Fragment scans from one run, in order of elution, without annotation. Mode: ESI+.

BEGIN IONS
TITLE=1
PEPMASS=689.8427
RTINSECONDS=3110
149.023 7
175.133 17
184.073 8
233.175 7
278.284 59
279.287 9
290.284 100
291.287 16
304.300 10
547.472 8
END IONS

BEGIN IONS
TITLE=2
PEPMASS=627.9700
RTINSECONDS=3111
149.023 11
157.122 10
175.133 18
184.073 7
227.200 100
228.204 16
233.174 6
278.284 7
285.010 5
355.069 6
END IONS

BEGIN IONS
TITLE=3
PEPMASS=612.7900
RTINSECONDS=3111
133.086 8
149.023 8
157.122 19
175.133 41
227.200 100
228.204 11
233.175 19
285.009 15
299.061 16
355.070 15
END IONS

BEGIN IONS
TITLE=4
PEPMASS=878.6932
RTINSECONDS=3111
95.086 4
227.200 100
228.204 17
309.278 67
310.282 16
END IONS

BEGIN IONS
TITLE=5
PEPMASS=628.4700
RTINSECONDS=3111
149.023 11
157.122 8
175.133 20
184.073 5
227.200 100
228.204 17
233.174 7
278.284 5
285.009 5
355.069 5
END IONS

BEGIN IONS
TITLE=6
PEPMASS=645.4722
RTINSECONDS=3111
149.023 27
157.122 45
175.133 100
184.073 23
233.175 38
264.268 27
278.284 75
279.287 31
474.313 82
530.377 22
END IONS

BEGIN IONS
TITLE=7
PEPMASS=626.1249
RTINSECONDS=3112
149.023 18
157.122 12
175.133 30
227.200 100
233.174 11
285.010 9
299.061 9
355.069 11
439.203 10
495.266 11
END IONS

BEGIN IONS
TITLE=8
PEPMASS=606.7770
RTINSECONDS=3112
157.122 18
175.133 32
419.254 18
439.203 31
474.312 29
475.316 100
476.319 27
495.266 15
531.378 32
579.258 21
END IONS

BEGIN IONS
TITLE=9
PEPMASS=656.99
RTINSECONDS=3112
157.122 27
175.133 64
199.169 15
227.200 100
228.204 14
233.174 29
278.284 37
290.284 80
291.287 17
309.277 14
END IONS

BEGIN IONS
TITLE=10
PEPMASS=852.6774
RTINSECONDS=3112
227.200 100
228.204 16
255.232 12
283.263 94
284.266 15
END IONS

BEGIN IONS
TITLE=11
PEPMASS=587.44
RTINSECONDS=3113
362.187 8
418.250 34
419.254 11
474.313 100
475.316 39
476.320 7
530.375 11
531.378 5
END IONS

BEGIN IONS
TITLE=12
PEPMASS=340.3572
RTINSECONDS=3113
57.071 15
69.071 11
71.086 11
83.086 11
85.102 6
88.076 13
95.086 7
97.102 8
102.092 7
340.357 100
END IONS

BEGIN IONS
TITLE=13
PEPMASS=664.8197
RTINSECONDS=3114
157.122 19
175.133 38
184.073 20
233.175 17
264.268 19
278.284 41
292.300 26
359.028 20
523.472 100
524.476 48
END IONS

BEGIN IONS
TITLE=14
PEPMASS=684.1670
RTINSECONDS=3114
149.023 54
157.122 43
175.133 100
236.149 68
285.009 44
355.070 44
359.028 57
458.348 63
460.362 55
682.560 55
END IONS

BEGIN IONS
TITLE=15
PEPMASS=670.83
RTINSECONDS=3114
149.023 29
157.122 15
175.133 32
227.200 100
233.174 13
285.009 8
290.284 11
299.061 8
340.357 10
548.352 8
END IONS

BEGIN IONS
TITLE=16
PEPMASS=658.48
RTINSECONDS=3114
227.200 53
233.175 29
264.268 18
278.284 100
290.284 87
291.288 15
292.300 15
376.252 22
462.188 17
497.383 25
END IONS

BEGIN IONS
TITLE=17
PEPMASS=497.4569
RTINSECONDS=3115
59.050 74
67.055 30
69.071 43
81.071 71
83.086 49
95.086 100
97.102 49
109.102 70
123.117 29
227.200 41
END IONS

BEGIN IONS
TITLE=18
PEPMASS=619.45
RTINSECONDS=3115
175.133 100
176.136 11
184.073 36
227.200 16
233.175 40
309.226 10
340.357 19
573.061 10
574.068 12
575.063 10
END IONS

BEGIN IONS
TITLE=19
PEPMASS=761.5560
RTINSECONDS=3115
175.133 14
184.073 100
223.063 9
225.043 11
227.200 39
285.009 25
299.061 28
355.070 26
356.070 11
359.028 18
END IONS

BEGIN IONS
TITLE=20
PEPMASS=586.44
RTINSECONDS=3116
227.200 13
255.232 5
362.187 6
418.250 30
419.253 9
474.313 100
475.316 35
476.319 5
530.375 12
531.379 4
END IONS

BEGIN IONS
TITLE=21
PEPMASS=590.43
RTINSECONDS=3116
175.133 69
227.200 29
233.174 24
238.253 29
255.232 20
256.235 19
419.253 20
475.316 56
476.319 100
532.381 23
END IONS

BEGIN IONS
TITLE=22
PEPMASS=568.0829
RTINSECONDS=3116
121.101 7
149.023 9
157.122 12
175.133 24
227.200 100
228.204 12
233.175 8
299.062 6
425.827 9
457.286 11
END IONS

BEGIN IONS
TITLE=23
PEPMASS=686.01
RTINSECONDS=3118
149.023 80
157.122 50
175.133 100
233.174 49
285.009 46
290.284 72
299.062 41
355.069 41
359.028 54
547.470 37
END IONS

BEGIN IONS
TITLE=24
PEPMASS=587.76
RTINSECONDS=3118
227.200 18
228.204 5
255.231 17
362.187 7
418.250 34
419.253 10
474.313 100
475.316 38
476.319 7
530.375 10
END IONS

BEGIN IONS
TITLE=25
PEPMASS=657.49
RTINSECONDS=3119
156.032 39
157.122 30
175.133 63
227.200 100
233.175 25
278.284 38
290.284 71
389.160 43
390.166 44
462.188 64
END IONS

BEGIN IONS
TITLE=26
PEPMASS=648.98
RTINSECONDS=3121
157.122 48
175.133 100
227.201 50
233.174 39
255.232 51
256.235 15
264.268 21
278.284 24
307.262 16
340.357 38
END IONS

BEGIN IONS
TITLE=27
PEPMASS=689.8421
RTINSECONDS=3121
149.023 11
175.133 20
184.073 10
227.200 10
233.174 8
278.284 68
279.287 10
290.284 100
291.287 14
304.299 13
END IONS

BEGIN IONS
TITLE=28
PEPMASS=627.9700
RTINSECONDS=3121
149.023 11
157.122 10
175.133 20
227.200 100
228.204 15
233.175 5
278.285 5
285.009 5
299.061 5
355.069 4
END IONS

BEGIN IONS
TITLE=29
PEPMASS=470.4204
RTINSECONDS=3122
57.034 20
57.071 21
59.050 100
71.086 20
81.070 34
87.045 23
95.086 31
106.050 21
109.102 20
121.101 19
END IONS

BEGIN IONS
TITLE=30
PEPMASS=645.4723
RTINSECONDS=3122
149.023 27
157.122 38
175.133 100
227.200 23
233.174 31
264.268 27
278.284 58
279.287 33
292.299 37
500.486 19
END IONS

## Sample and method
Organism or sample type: Theonella swinhoei
Acquired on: Q Exactive
Preparation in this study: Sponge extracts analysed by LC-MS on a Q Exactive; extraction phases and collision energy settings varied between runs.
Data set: Theonella swinhoei (white chemotype)
Repository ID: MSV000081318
